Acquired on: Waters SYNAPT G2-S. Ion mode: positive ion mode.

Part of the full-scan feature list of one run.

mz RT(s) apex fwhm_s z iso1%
639.261 206 3.0e2 7 - -
689.185 207 3.5e2 23 - -
332.303 207 3.4e2 23 - -
338.157 207 3.1e2 31 - -
365.149 207 3.1e2 19 - -
552.624 207 3.0e2 34 - -
531.525 207 2.9e2 32 - -
224.090 208 4.6e2 7 - -
285.212 208 3.5e2 16 - -
316.079 208 3.4e2 27 - -
503.327 208 3.3e2 9 - -
411.135 208 3.3e2 43 - -
359.233 208 3.2e2 15 - -
536.163 208 3.0e2 9 - -
173.077 208 2.9e2 9 - -
266.994 208 2.9e2 12 - -
663.442 209 3.8e2 11 - -
368.419 209 2.9e2 22 - -
413.260 210 4.8e2 11 - -
376.096 210 4.6e2 30 - -
166.105 210 4.5e2 31 - -
472.443 210 4.4e2 31 - -
139.121 210 4.3e2 23 - -
666.573 210 3.3e2 17 - -
489.316 210 3.2e2 12 - -
547.352 210 2.8e2 34 - -
613.178 212 4.3e2 17 - -
332.182 212 4.3e2 19 - -
332.058 212 2.7e2 41 - -
164.992 212 2.7e2 11 - -
429.085 213 5.4e2 11 - -
180.061 213 4.2e2 13 - -
224.085 213 4.0e2 10 - -
533.335 213 3.6e2 57 - -
577.363 213 3.3e2 70 - -
174.088 213 2.8e2 21 - -
285.214 214 5.1e2 8 - -
387.122 214 3.6e2 32 - -
691.590 214 3.2e2 22 - -
374.336 214 2.9e2 20 - -
198.157 215 6.1e2 8 - -
489.312 215 3.9e2 35 - -
329.100 215 3.2e2 9 - -
837.230 216 5.6e2 16 - -
407.181 216 4.3e2 60 - -
403.097 217 6.5e2 12 - -
139.122 217 6.0e2 15 - -
300.213 217 3.2e2 27 - -
360.081 218 5.1e2 32 - -
522.588 218 4.7e2 22 - -
614.476 218 3.1e2 10 - -
261.128 218 2.8e2 8 - -
324.179 219 5.3e2 14 - -
327.376 219 4.7e2 7 - -
157.131 219 4.2e2 25 - -
423.157 219 3.9e2 59 - -
210.049 219 3.8e2 36 - -
253.226 219 3.7e2 14 - -
272.091 220 4.0e2 31 - -
623.295 220 3.6e2 23 - -
282.049 220 3.6e2 9 - -
290.069 220 3.3e2 37 - -
310.198 220 3.2e2 15 - -
210.990 220 3.1e2 18 - -
360.381 220 3.0e2 19 - -
180.967 220 2.8e2 72 - -
221.083 220 2.7e2 8 - -
570.589 221 6.5e2 16 - -
310.163 221 6.1e2 53 - -
336.148 221 4.2e2 36 - -
228.101 221 3.2e2 22 - -
277.103 221 2.9e2 11 - -
323.191 221 2.9e2 54 - -
332.183 222 4.8e2 16 - -
430.155 222 3.6e2 21 - -
404.091 222 3.2e2 26 - -
240.059 222 2.9e2 11 - -
342.012 222 2.7e2 41 - -
373.064 223 5.8e2 11 - -
318.072 223 4.7e2 43 - -
309.213 223 3.1e2 25 - -
173.077 223 3.1e2 34 - -
445.285 224 3.2e2 34 - -
261.124 224 2.9e2 8 - -
593.430 224 2.8e2 14 - -
289.086 225 3.8e2 20 - -
377.089 225 3.6e2 9 - -
337.231 225 3.3e2 37 - -
387.093 225 2.7e2 9 - -
332.354 226 3.1e2 15 - -
639.269 229 4.1e2 14 - -
276.103 229 3.1e2 14 - -
144.925 229 2.8e2 58 - -
163.073 229 2.8e2 10 - -
837.220 230 5.6e2 22 - -
261.073 230 3.8e2 42 - -
703.527 230 3.4e2 15 - -
403.099 231 4.2e2 12 - -
395.162 231 4.0e2 35 - -
261.128 231 3.6e2 13 - -
373.181 231 3.5e2 10 - -
537.159 231 3.0e2 22 - -
542.557 233 4.0e2 14 - -
430.433 233 3.5e2 41 - -
276.107 233 3.3e2 11 - -
324.142 233 3.3e2 20 - -
689.189 234 3.5e2 29 - -
349.324 234 2.9e2 12 - -
783.136 235 6.4e2 19 - -
416.031 235 3.0e2 28 - -
339.368 235 2.8e2 19 - -
312.357 236 4.2e2 28 - -
361.123 236 3.8e2 6 - -
457.158 236 3.5e2 8 - -
415.147 236 3.3e2 18 - -
207.030 236 2.8e2 7 - -
387.119 237 3.6e2 19 - -
361.086 237 2.8e2 14 - -
303.063 238 6.1e2 9 - -
360.083 238 5.2e2 12 - -
316.084 238 3.7e2 21 - -
276.103 239 3.1e2 4 - -
163.073 239 3.1e2 6 - -
577.360 240 3.7e2 34 - -
430.150 240 3.2e2 8 - -
155.972 242 4.0e2 52 - -
333.053 242 3.9e2 28 - -
688.201 242 3.3e2 9 - -
387.128 242 3.1e2 16 - -
705.113 244 3.5e2 7 - -
266.117 245 6.1e2 18 - -
277.100 245 3.2e2 21 - -
228.104 245 3.2e2 12 - -
494.194 245 2.9e2 17 - -
782.145 246 4.9e2 13 - -
368.419 246 3.8e2 16 - -
247.164 247 4.2e2 13 - -
157.973 247 4.2e2 25 - -
783.139 247 4.0e2 11 - -
346.341 247 3.3e2 44 - -
336.149 248 2.9e2 4 - -
445.286 248 2.9e2 6 - -
363.367 249 4.2e2 35 - -
176.873 250 5.2e2 10 - -
221.082 250 3.5e2 10 - -
224.124 250 3.2e2 39 - -
580.289 250 2.9e2 10 - -
166.105 251 4.5e2 24 - -
324.145 251 3.6e2 12 - -
345.081 252 4.5e2 9 - -
166.083 252 4.4e2 11 - -
125.106 253 5.0e2 10 - -
276.106 253 4.0e2 16 - -
373.181 253 3.1e2 14 - -
184.142 254 5.2e2 7 - -
522.589 254 3.7e2 34 - -
644.487 254 2.9e2 14 - -
209.171 254 2.9e2 21 - -
208.093 255 4.8e2 11 - -
155.069 255 4.3e2 10 - -
180.100 255 4.3e2 9 - -
338.158 255 3.8e2 9 - -
183.111 255 3.5e2 10 - -
155.080 255 2.8e2 17 - -
346.067 256 5.9e2 13 - -
446.128 256 5.6e2 36 - -
209.088 256 4.7e2 8 - -
121.038 256 4.3e2 9 - -
333.056 256 4.1e2 7 - -
691.585 256 4.1e2 27 - -
494.192 256 3.9e2 9 - -
369.147 256 3.8e2 7 - -
556.433 256 3.7e2 14 - -
377.091 256 3.5e2 17 - -
417.162 256 3.2e2 21 - -
190.142 256 3.1e2 17 - -
361.065 256 3.0e2 8 - -
403.142 256 3.0e2 15 - -
261.073 257 5.4e2 7 - -
210.110 257 5.3e2 7 - -
360.083 257 5.1e2 18 - -
186.055 257 4.3e2 11 - -
291.082 257 4.2e2 8 - -
838.226 257 3.9e2 14 - -
666.575 257 3.8e2 23 - -
663.441 257 3.5e2 11 - -
180.061 257 3.4e2 11 - -
600.459 257 3.4e2 14 - -
277.067 257 3.3e2 7 - -
266.995 257 3.2e2 14 - -
305.113 257 3.2e2 9 - -
309.213 257 3.0e2 14 - -
308.108 257 3.0e2 5 - -
319.127 257 3.0e2 16 - -
473.128 258 6.4e2 14 - -
373.135 258 4.5e2 9 - -
415.147 258 4.0e2 15 - -
376.351 258 3.9e2 13 - -
408.174 258 3.8e2 19 - -
280.093 258 3.2e2 14 - -
414.162 260 5.9e2 23 - -
332.109 260 5.7e2 8 - -
185.078 260 5.6e2 32 - -
400.134 260 5.5e2 10 - -
401.132 260 5.5e2 10 - -
681.568 260 5.4e2 13 - -
194.115 260 5.1e2 10 - -
152.069 260 4.4e2 29 - -
280.115 260 4.2e2 8 - -
357.092 260 4.0e2 5 - -
418.237 260 4.0e2 17 - -
318.093 260 3.7e2 7 - -
323.191 260 3.6e2 12 - -
258.076 260 3.4e2 22 - -
174.087 260 3.3e2 16 - -
349.133 260 3.2e2 12 - -
416.031 260 3.1e2 19 - -
570.450 260 3.0e2 23 - -
337.137 260 3.0e2 13 - -
360.333 260 2.9e2 22 - -
404.204 260 2.8e2 32 - -
416.109 260 2.8e2 11 - -
429.083 261 6.6e2 11 - -
613.378 261 6.4e2 10 - -
763.207 261 6.3e2 15 - -
415.031 261 5.6e2 14 - -
335.135 261 5.3e2 9 - -
792.662 261 4.2e2 12 - -
259.057 261 4.1e2 10 - -
528.188 261 4.0e2 9 - -
651.556 261 4.0e2 29 - -
764.627 261 3.7e2 15 - -
689.185 261 3.5e2 10 - -
189.111 261 3.3e2 20 - -
221.083 261 3.1e2 20 - -
529.509 261 2.7e2 18 - -
402.407 262 4.3e2 8 - -
407.183 262 4.0e2 32 - -
614.172 262 3.8e2 9 - -
512.407 262 3.7e2 27 - -
526.420 262 3.0e2 20 - -
727.213 263 5.8e2 4 - -
346.305 263 5.4e2 24 - -
503.099 263 3.3e2 33 - -
414.166 264 6.0e2 6 - -
658.499 264 2.9e2 16 - -
804.229 265 4.4e2 7 - -
147.009 265 2.9e2 20 - -
570.595 267 6.1e2 5 - -
324.181 267 3.5e2 5 - -
552.628 267 3.2e2 11 - -
327.376 267 3.0e2 33 - -
363.368 268 3.7e2 36 - -
482.399 268 3.2e2 14 - -
420.235 269 4.4e2 71 - -
363.365 269 3.5e2 5 - -
331.055 269 3.1e2 5 - -
332.353 269 2.9e2 8 - -
394.433 270 3.1e2 12 - -
637.376 270 2.9e2 20 - -
209.172 270 2.9e2 9 - -
353.216 270 2.8e2 13 - -
409.178 271 3.0e2 34 - -
408.356 272 4.0e2 11 - -
762.194 272 3.6e2 8 - -
172.093 272 3.3e2 18 - -
556.435 272 3.0e2 16 - -
261.129 272 3.0e2 11 - -
312.149 274 3.7e2 6 - -
528.192 274 2.9e2 8 - -
321.126 277 3.9e2 13 - -
705.127 278 6.1e2 10 - -
489.311 278 3.6e2 28 - -
306.303 278 3.3e2 26 - -
164.968 279 5.3e2 11 - -
706.125 279 4.9e2 8 - -
408.172 279 3.5e2 9 - -
547.356 279 3.3e2 22 - -
353.209 279 3.2e2 7 - -
365.153 279 2.9e2 53 - -
284.992 280 6.2e2 7 - -
707.120 280 5.1e2 9 - -
180.968 280 3.7e2 21 - -
445.286 280 3.0e2 18 - -
591.377 280 2.7e2 28 - -
460.472 281 6.3e2 63 - -
148.995 281 5.7e2 15 - -
112.894 281 2.9e2 25 - -
635.406 281 2.9e2 10 - -
312.358 282 4.1e2 6 - -
393.244 283 5.2e2 17 - -
165.112 283 3.6e2 34 - -
430.436 284 2.7e2 10 - -
306.303 286 3.6e2 29 - -
705.120 287 6.3e2 10 - -
350.107 287 4.8e2 19 - -
415.033 287 3.4e2 22 - -
422.190 287 3.0e2 34 - -
403.094 287 2.8e2 10 - -
473.128 288 4.0e2 10 - -
305.152 288 3.6e2 32 - -
150.110 290 6.1e2 13 - -
331.057 291 5.8e2 15 - -
533.337 291 3.8e2 44 - -
530.522 292 5.1e2 46 - -
542.558 292 3.7e2 18 - -
612.182 292 3.0e2 8 - -
474.461 293 4.0e2 57 - -
295.171 293 3.2e2 32 - -
333.057 293 3.0e2 16 - -
687.201 294 5.5e2 8 - -
577.363 294 3.7e2 21 - -
139.986 295 3.2e2 48 - -
801.251 295 3.1e2 6 - -
131.006 295 2.9e2 14 - -
556.431 295 2.8e2 8 - -
691.592 296 4.5e2 9 - -
687.183 296 4.4e2 11 - -
282.090 296 3.7e2 32 - -
157.972 296 3.6e2 38 - -
837.234 296 3.4e2 7 - -
350.194 296 2.9e2 8 - -
457.155 299 3.1e2 21 - -
242.280 299 2.8e2 15 - -
522.589 300 3.5e2 16 - -
779.152 301 4.5e2 12 - -
164.993 301 4.3e2 14 - -
705.129 301 3.5e2 12 - -
691.587 301 3.2e2 5 - -
500.478 302 3.8e2 17 - -
502.492 302 3.7e2 20 - -
261.128 303 4.7e2 8 - -
172.092 303 3.5e2 15 - -
332.179 303 3.4e2 10 - -
181.168 303 3.0e2 53 - -
144.100 303 2.9e2 10 - -
268.994 303 2.7e2 8 - -
346.199 304 3.0e2 43 - -
202.967 304 2.8e2 9 - -
580.288 304 2.8e2 27 - -
334.130 305 5.1e2 9 - -
104.991 305 5.0e2 12 - -
128.952 305 4.5e2 9 - -
332.111 306 2.8e2 10 - -
360.123 307 2.9e2 7 - -
528.503 308 3.2e2 8 - -
258.274 308 3.1e2 14 - -
403.096 308 3.1e2 10 - -
440.172 310 3.5e2 15 - -
376.095 313 3.2e2 9 - -
600.462 313 2.9e2 19 - -
363.372 314 2.9e2 6 - -
782.146 315 6.0e2 5 1 41
283.084 315 3.1e2 9 - -
305.042 316 4.0e2 21 - -
688.198 316 3.6e2 19 - -
322.162 316 2.9e2 10 - -
240.229 317 3.8e2 7 - -
132.100 317 3.7e2 6 - -
473.129 317 2.8e2 19 - -
377.094 317 2.8e2 12 - -
194.115 318 5.8e2 14 - -
446.134 318 4.5e2 7 - -
346.067 318 3.2e2 8 - -
276.104 318 2.7e2 12 - -
781.134 320 5.3e2 18 - -
354.279 320 3.1e2 6 - -
707.122 320 3.0e2 20 - -
104.990 321 6.2e2 5 - -
424.196 321 5.7e2 8 - -
128.952 322 6.1e2 6 - -
346.306 322 4.1e2 7 - -
666.576 323 4.4e2 29 - -
530.525 323 4.1e2 10 - -
415.032 323 4.0e2 18 - -
429.312 323 3.2e2 117 - -
247.164 325 4.1e2 26 - -
344.108 325 3.6e2 10 - -
443.327 325 3.4e2 16 - -
531.524 325 3.1e2 14 - -
802.236 326 3.9e2 46 - -
356.065 326 2.9e2 15 - -
705.127 327 4.3e2 14 - -
391.203 327 2.9e2 18 - -
570.587 328 3.9e2 10 - -
472.445 328 3.5e2 35 - -
802.245 328 2.9e2 6 - -
800.245 330 5.5e2 12 - -
516.537 330 5.3e2 7 - -
261.074 330 3.1e2 15 - -
681.573 330 2.9e2 8 - -
180.967 330 2.8e2 26 - -
346.342 330 2.7e2 6 - -
217.102 332 5.2e2 16 - -
537.159 332 4.0e2 8 - -
837.221 333 4.7e2 24 - -
705.120 333 4.7e2 14 1 70
577.363 333 2.8e2 25 - -
837.231 334 5.0e2 7 - -
528.507 335 3.9e2 19 - -
